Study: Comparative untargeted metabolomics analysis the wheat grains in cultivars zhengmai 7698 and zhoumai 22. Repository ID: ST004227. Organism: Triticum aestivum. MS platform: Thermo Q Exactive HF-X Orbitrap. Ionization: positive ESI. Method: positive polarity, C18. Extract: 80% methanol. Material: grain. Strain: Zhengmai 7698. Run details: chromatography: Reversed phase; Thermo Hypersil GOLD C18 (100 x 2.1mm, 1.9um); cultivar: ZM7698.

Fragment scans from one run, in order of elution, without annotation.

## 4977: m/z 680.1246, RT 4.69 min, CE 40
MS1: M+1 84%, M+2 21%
184.1583	43
277.7256	50
300.9445	93
300.9842	89
356.0186	100
411.9676	42
439.0552	40
470.6986	45
545.3553	44

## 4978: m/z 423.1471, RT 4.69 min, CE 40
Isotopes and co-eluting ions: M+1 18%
90.0326	3
214.8465	32
214.8729	11
248.7523	3
261.0955	3
300.9485	11
333.2652	4
423.1468	100

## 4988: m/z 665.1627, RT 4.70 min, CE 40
152.0072	8
214.0173	100
300.9464	15
300.9858	14
426.0976	7
635.2441	7
665.1691	63

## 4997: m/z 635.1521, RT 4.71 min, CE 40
56.0033	5
149.0424	5
216.1207	25
216.1476	24
219.0183	7
300.9716	13
432.2190	7
635.1606	100

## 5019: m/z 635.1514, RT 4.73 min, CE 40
62.4283	13
65.3462	5
87.8988	6
115.6614	5
213.7385	100
230.3066	6
300.9532	23

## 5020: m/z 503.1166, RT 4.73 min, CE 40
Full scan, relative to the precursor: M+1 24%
85.0285	8
98.9755	16
107.9052	7
125.0227	7
158.9985	7
209.0461	7
219.0168	10
300.9680	34
349.7778	8
503.1122	100

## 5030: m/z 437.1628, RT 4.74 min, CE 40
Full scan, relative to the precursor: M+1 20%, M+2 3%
275.1095	2
437.1624	100

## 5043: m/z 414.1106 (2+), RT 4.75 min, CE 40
85.0288	12
97.0285	9
98.9753	8
109.0285	7
158.9965	7
182.0335	10
191.0399	10
201.0080	6
212.0446	7
215.0189	27
219.0170	14
236.0454	16
242.0543	12
252.0572	8
263.0604	6
279.0381	8
300.9705	7
323.0811	8
333.0837	28
333.5840	6
344.0856	7
414.1089	100

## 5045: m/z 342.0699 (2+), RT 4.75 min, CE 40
69.0343	32
81.0342	19
85.0290	95
97.0290	49
99.0442	17
109.0286	36
127.0392	46
140.0472	39
141.0552	30
145.0493	41
162.1282	22
180.1385	35
181.0503	38
214.1894	100
236.9896	36
243.9783	18
251.0412	31
261.0446	17
279.0017	49
297.0128	16
300.9742	22
344.0017	16

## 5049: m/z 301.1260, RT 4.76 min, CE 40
60.9284	1
70.0657	1
73.0072	1
98.9284	1
125.0680	2
153.0178	2
257.0411	1
258.0531	6
273.0280	2
286.0476	3
301.1277	100

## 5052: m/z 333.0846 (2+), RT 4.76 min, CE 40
69.0342	4
85.0290	7
97.0289	8
98.9757	10
109.0289	5
158.9965	7
164.0231	7
170.0337	4
170.9965	5
173.0284	5
182.0336	7
201.0074	4
212.0444	4
215.6028	4
219.0178	9
236.0443	24
242.0550	17
252.0573	15
254.0544	7
263.0604	7
317.0707	4
333.0832	100

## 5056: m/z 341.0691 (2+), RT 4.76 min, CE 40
69.0342	35
81.0340	16
85.0289	84
97.0289	58
109.0286	42
125.0231	19
127.0392	50
140.0468	100
141.0538	24
145.0497	33
158.9747	16
217.9986	43
233.9941	23
234.9905	60
236.9901	19
249.5428	21
250.0410	37
259.5443	24
260.0448	24
276.0041	18
277.0005	90
279.0006	29

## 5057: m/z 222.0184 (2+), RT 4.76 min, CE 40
55.9350	16
58.0658	100
59.0693	27
72.9375	13
90.9482	23
102.9473	13
105.9347	15
130.9785	10
135.9454	9
145.9661	11
149.9607	16
150.0307	10
161.9609	35
163.9770	20
175.9767	20
179.0568	9
179.9713	15
189.9928	14
207.9670	20
213.6482	66
213.6744	23
300.9628	24

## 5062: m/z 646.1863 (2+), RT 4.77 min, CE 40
97.0287	8
98.9758	7
109.0289	7
127.0390	7
145.0497	10
158.9966	6
173.0285	4
182.0337	8
191.0397	4
201.0070	6
212.0450	6
219.0178	10
236.0444	21
242.0547	15
252.0567	11
261.0290	5
263.0604	4
279.0391	7
333.0836	100
333.5855	19
646.1860	25
665.1595	7

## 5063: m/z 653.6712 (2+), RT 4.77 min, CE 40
97.0289	39
109.0286	54
127.0389	45
140.0464	50
141.0540	22
144.9588	16
145.0493	85
158.9737	25
163.0596	30
216.9803	26
234.9899	89
267.0864	15
276.9999	87
300.9356	28
300.9781	53
379.0303	23
519.0773	38
541.0873	16
680.1298	17
681.1315	100
682.1335	35
710.0738	19

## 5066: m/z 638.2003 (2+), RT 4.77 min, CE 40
97.0287	48
109.0287	30
127.0394	44
141.0546	20
143.0193	20
145.0495	79
163.0602	14
169.0349	18
203.0403	22
234.0663	23
244.0690	27
245.0506	75
263.0610	22
300.9638	54
305.0724	25
311.0602	20
325.0944	71
325.5958	23
487.1290	16
509.1356	26
649.1813	100
650.1857	35

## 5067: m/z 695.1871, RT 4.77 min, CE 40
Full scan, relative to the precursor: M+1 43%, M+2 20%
84.9253	24
143.0190	25
169.0352	30
245.0510	48
300.9480	100
300.9895	41
381.8725	24
649.1782	52
695.1791	63

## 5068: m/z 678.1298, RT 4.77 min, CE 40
142.9627	12
156.9790	17
191.1426	9
215.2154	28
215.2420	100
223.0369	10
232.9955	30
275.0058	23
299.0045	10
300.9703	30
311.6880	10
347.0941	11
354.0230	42
363.0879	10
365.1068	15
376.0272	16
377.0367	15
425.7394	12
668.2538	13

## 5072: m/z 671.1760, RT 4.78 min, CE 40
104.9921	35
177.0142	58
178.0483	22
180.2052	22
219.8393	61
219.8668	64
300.9743	25
310.2850	21
349.0737	30
369.0287	62
399.1294	24
459.1746	24
479.4162	24
499.1461	22
509.1503	24
537.0986	22
621.8472	23
671.1841	100

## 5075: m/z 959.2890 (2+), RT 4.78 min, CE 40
175.9143	12
189.9070	15
236.0447	30
242.0557	14
252.0578	22
300.9363	40
300.9800	100
333.0828	57
400.4431	11
645.2834	12
646.1850	95
646.6879	41
713.6163	51

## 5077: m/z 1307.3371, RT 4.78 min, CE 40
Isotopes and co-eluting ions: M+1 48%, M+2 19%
122.1594	22
234.9904	33
277.0001	29
300.9604	100
356.0161	35
508.8294	21
681.1289	54

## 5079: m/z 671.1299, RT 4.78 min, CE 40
104.9924	68
120.0907	37
155.9812	48
177.0143	76
206.9735	51
300.9548	94
329.0836	45
347.0938	59
349.0712	65
369.0266	100
380.1658	45
555.6110	43

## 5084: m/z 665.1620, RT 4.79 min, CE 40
73.9045	3
98.9758	7
110.9757	2
124.9911	2
128.9853	1
158.9966	3
170.9965	2
201.0083	4
219.0178	10
237.0285	3
261.0295	6
274.7258	1
279.0386	8
297.2400	1
300.9738	10
501.5603	1
525.1136	8
555.9045	1
665.1682	100

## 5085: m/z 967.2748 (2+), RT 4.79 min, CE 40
184.0941	26
234.9872	25
277.0022	28
300.9466	100
300.9891	49
319.4119	28
681.1382	58
709.4396	41
741.3502	29
1024.0045	31
1051.1284	25
1169.9927	28

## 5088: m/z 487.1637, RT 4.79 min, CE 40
85.0289	31
113.0211	19
145.0495	23
162.0291	38
163.0603	13
169.0476	21
185.0423	39
201.0370	18
203.0528	41
245.0646	21
259.0787	28
300.9516	17
325.0890	33
331.0988	35
347.0946	100

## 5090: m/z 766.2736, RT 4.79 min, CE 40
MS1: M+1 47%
74.0974	9
118.1177	10
140.0682	100
153.0512	9
238.8835	9
300.9727	42
573.2061	9
703.3325	10

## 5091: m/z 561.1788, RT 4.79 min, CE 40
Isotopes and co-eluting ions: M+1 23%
300.9247	2
300.9742	6
333.0879	3
363.2224	3
472.0379	3
543.1691	6
561.1788	100

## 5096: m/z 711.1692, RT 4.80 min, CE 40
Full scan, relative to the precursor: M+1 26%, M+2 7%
98.9755	19
132.9577	21
144.9586	18
158.9738	32
158.9954	15
170.9961	19
198.9675	15
200.9856	18
201.0070	29
216.9797	26
219.0184	71
234.9898	100
237.0272	22
261.0285	44
276.9998	94
279.0403	55
300.9641	46
337.0194	17
379.0284	37
387.0368	24
549.0896	19
665.1590	69

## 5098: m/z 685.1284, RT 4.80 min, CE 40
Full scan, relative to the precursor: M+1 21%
87.9000	19
162.9714	18
236.0406	17
238.9852	55
280.9969	47
300.9659	34
345.9995	37
488.0622	18
523.0731	100
685.1194	18

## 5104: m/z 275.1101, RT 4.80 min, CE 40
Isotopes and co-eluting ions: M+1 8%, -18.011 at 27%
55.9351	1
56.9656	1
70.0659	1
72.9374	1
84.0813	1
85.0287	1
90.8856	1
90.9477	1
93.9644	1
97.0288	1
128.0711	1
128.1064	1
131.9510	1
133.1013	1
144.9583	1
147.1161	1
232.9959	1
233.1291	2
253.2322	1
275.1101	100

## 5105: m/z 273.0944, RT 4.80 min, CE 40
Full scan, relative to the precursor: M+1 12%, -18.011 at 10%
55.9351	1
84.0811	1
121.0281	1
202.9128	4
218.8687	1
258.9034	3
273.0947	100

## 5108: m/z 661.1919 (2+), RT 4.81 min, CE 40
97.0286	9
98.9756	10
139.0387	10
158.9965	9
171.0656	10
182.0345	13
201.0072	8
219.0181	16
236.0442	12
242.0552	15
251.0499	8
252.0569	8
261.0286	10
263.0595	9
267.0628	16
279.0392	13
300.9541	14
333.0839	46
333.5853	9
348.0888	100
348.5903	21
661.1909	42

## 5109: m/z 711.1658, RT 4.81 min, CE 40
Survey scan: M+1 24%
98.9756	24
132.9581	20
158.9740	44
198.9690	18
200.9869	17
201.0074	24
210.9695	15
216.9796	39
219.0183	40
234.9900	100
237.0284	19
261.0291	27
277.0008	78
279.0387	33
300.9485	30
337.0227	20
379.0308	29
387.0356	34
439.0519	17
541.0856	17
549.0900	31
665.1580	49

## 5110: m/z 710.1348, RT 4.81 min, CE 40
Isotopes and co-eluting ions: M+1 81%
58.9158	12
132.9572	14
137.9832	13
158.9739	20
186.9710	13
210.9699	19
219.0164	14
233.9949	14
234.9908	48
241.9885	19
277.0011	39
283.9981	25
297.0034	14
300.9409	37
300.9838	45
386.0281	100
665.1566	23

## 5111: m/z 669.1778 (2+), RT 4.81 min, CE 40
97.0289	9
123.5651	5
127.0389	12
129.5694	5
139.0389	9
145.0500	8
163.0604	5
170.0575	19
171.0646	23
213.6823	7
213.7025	100
215.4622	6
225.9449	5
234.9908	18
277.0004	22
300.9486	19
519.0756	6
669.1730	22
681.1279	13
748.4851	6
1049.7772	6

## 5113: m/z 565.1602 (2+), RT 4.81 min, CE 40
85.0289	7
97.0286	4
109.0285	4
158.9973	5
182.0338	9
191.0396	4
201.0082	5
212.0449	4
213.3755	4
213.4149	14
213.4512	4
219.0172	4
236.0440	20
242.0550	12
252.0573	13
261.0279	4
263.0600	4
279.0394	5
300.9720	5
333.0837	100
333.5854	20
565.1593	12

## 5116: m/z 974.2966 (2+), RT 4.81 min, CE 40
219.3398	100
219.3630	33
276.5635	22
278.2543	22
300.9496	29
301.0291	22
573.7198	21
974.3082	72

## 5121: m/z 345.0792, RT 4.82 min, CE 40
53.0530	2
72.9814	2
84.9599	2
104.9839	2
132.0443	7
151.0612	3
181.0484	2
183.0096	3
183.0852	2
201.0191	4
219.7812	4
219.8058	4
232.1405	2
256.1748	2
259.0782	7
259.1189	4
284.1144	3
301.0536	2
301.0899	36
302.1248	6
327.0504	4
345.0775	100

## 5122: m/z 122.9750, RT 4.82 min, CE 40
72.9378	86
76.1081	37
82.9908	42
87.8664	49
90.9037	84
95.0498	100

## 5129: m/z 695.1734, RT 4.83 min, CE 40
67.0311	3
75.0405	3
94.9418	3
94.9681	3
98.9757	6
110.9757	4
114.9817	3
158.9966	6
164.0962	3
201.0077	4
219.0182	9
237.0288	7
279.0390	11
300.9562	14
422.8945	4
525.1128	10
695.1783	100

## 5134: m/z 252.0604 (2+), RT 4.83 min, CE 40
85.0288	10
90.0915	10
97.0284	10
98.9756	15
110.9752	8
127.0389	9
136.0619	38
158.9965	10
161.0283	7
162.0776	7
173.0290	7
182.0341	23
191.0392	9
193.0980	13
216.3440	14
216.3702	8
219.0172	7
236.0441	12
236.5471	11
237.0516	15
237.9086	7
252.0566	100

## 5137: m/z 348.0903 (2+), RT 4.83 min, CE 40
85.0289	4
97.0288	5
98.9758	8
110.9755	3
111.0444	4
139.0390	9
158.9966	7
170.9968	5
171.0654	8
182.0338	7
201.0072	4
215.7041	4
219.0177	10
237.0277	5
242.0550	15
251.0499	8
254.0555	4
261.0281	5
263.0598	7
267.0627	13
279.0388	6
348.0889	100

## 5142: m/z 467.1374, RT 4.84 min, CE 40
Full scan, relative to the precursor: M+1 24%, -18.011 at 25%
51.9021	2
51.9049	2
136.0755	2
203.0528	16
215.2535	9
280.8117	2
300.9610	3
335.0951	51
422.7985	2
467.1342	100

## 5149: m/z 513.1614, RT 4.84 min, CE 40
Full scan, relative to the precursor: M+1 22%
124.8282	1
139.0388	2
171.0657	3
172.0698	2
176.0976	1
300.9706	5
351.1088	4
367.8670	1
375.3381	1
460.9647	1
481.4030	1
513.1609	100

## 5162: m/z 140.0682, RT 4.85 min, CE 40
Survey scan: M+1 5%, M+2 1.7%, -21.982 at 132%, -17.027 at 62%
51.1681	49
62.4514	100
69.0573	51
119.6703	46
125.0238	55
129.1866	49
130.7512	45

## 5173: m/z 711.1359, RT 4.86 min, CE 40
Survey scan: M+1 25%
132.9577	16
158.9740	40
158.9970	27
168.0915	16
216.9801	31
219.0175	27
234.9902	100
256.9716	15
264.9798	20
267.9495	19
276.9997	85
279.0387	36
300.9434	20
300.9788	29
311.0480	16
337.0212	21
379.0330	40
387.0367	29
523.3825	15
525.1126	32
549.0920	31
665.1641	48

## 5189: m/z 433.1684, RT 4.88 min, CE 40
84.0451	2
85.0288	2
97.1119	1
109.0288	2
124.0389	2
127.0389	2
179.0493	2
187.1121	1
300.9473	3
401.1444	2
433.1692	100

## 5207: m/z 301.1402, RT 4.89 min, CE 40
301.0653	3
301.0746	3
301.1251	100
301.2071	1

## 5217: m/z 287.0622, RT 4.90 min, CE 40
87.9775	100
113.0212	3
124.0396	5
125.0429	4
175.0396	4
203.0348	3
222.0738	6
287.0601	94

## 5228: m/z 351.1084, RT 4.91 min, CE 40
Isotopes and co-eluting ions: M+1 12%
84.0814	1
85.0291	1
114.9842	1
132.9578	2
144.9582	1
158.9742	3
160.9898	2
186.9690	1
203.0003	1
216.9798	3
218.8683	2
230.1217	1
234.9900	19
235.9945	1
253.0004	1
261.0059	6
300.9453	1
300.9798	1
305.0307	8
307.0115	5
322.9168	1
351.1084	100

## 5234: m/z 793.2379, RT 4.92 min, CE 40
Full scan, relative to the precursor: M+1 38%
185.0417	12
300.9502	27
301.0112	21
352.0748	13
384.1339	13
793.2373	100

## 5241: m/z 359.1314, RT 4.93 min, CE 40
84.9601	3
132.0444	19
134.0599	4
151.0612	8
183.0078	4
194.0676	4
201.0188	10
219.0286	4
219.1015	7
229.0131	3
242.0920	3
257.1037	5
259.1189	11
284.1142	9
302.1249	13
327.0497	12
327.1208	4
345.1304	100
346.1351	6
359.1300	65

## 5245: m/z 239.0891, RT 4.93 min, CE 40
55.0549	4
67.0547	6
69.0704	4
73.9761	4
74.0606	7
81.0704	9
84.0819	5
84.9600	8
107.0498	5
133.0649	8
136.0758	12
181.9176	5
182.0822	5
193.0989	6
224.9279	9
225.0377	5
239.0902	100

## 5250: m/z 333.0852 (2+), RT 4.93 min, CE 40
85.0290	9
97.0289	8
98.9757	11
109.0284	6
158.9969	9
164.0230	6
171.0633	12
173.0279	7
182.0335	10
191.0390	7
202.0697	7
215.5605	10
219.0178	12
234.9900	8
236.0443	29
242.0547	20
252.0569	19
254.0544	8
263.0603	13
279.0375	6
287.1102	9
333.0817	100

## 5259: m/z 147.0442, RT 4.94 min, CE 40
52.5499	61
59.5509	74
62.3482	100
65.2084	63
73.8058	74
83.0370	66
86.6888	79
86.8704	75

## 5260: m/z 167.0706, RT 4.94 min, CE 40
58.9434	4
84.9602	24
91.9407	5
104.0579	6
104.9484	19
106.9639	16
120.0809	16
120.9432	3
121.0842	100
132.0526	3
152.9692	4
167.0709	7

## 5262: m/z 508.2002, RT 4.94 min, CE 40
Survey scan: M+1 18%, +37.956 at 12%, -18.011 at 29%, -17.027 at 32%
59.0155	1
126.0637	2
171.1611	1
191.9167	1
300.9530	3
361.1096	5
378.1383	8
434.1282	2
490.1892	2
508.2006	100

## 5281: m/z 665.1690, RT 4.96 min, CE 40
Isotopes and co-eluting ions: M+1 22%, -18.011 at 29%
63.8836	8
173.1407	10
219.0192	16
223.7563	10
300.9434	19
300.9821	20
436.1153	8
506.4165	11
528.3574	9
665.1663	100

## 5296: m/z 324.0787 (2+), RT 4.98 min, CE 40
55.0549	16
62.4353	9
83.0496	10
85.0289	16
97.0286	10
98.9757	18
109.0284	14
127.0392	11
158.9968	13
162.0552	9
163.0390	33
177.0554	12
178.0589	12
179.0606	10
213.6056	76
219.0181	10
252.0573	26
293.0782	100
293.5799	23
300.9566	18
309.9000	9
324.0745	62

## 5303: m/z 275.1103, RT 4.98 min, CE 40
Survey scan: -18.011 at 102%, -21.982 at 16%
56.9655	5
72.0813	3
72.9375	3
81.0340	3
84.0812	4
84.9602	7
86.0604	3
113.0231	3
127.0386	5
128.0709	3
128.1070	6
143.8749	2
233.1286	7
246.9019	3
251.7813	3
257.0918	3
275.1087	100

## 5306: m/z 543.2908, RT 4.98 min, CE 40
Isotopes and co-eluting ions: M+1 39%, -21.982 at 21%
84.0812	3
147.0442	2
163.1965	2
181.0499	2
189.7924	2
191.0706	4
246.9497	2
293.1593	2
300.9719	13
375.1992	5
387.2007	10
405.2105	22
433.2058	3
543.2910	100

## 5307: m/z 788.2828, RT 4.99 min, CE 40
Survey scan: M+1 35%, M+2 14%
75.0003	33
85.0289	60
103.0394	46
127.0390	75
145.0493	30
163.0596	59
287.1042	35
293.2018	39
300.9420	99
300.9851	100
307.1020	52
483.3593	32
710.5621	67

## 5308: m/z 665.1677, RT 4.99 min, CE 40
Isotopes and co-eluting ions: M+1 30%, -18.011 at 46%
53.9380	13
59.9771	13
62.9719	14
82.0912	12
155.0898	13
261.0281	13
279.0388	15
287.1416	13
300.9700	52
394.6750	14
458.8974	14
467.5541	14
647.0692	13
665.1659	100
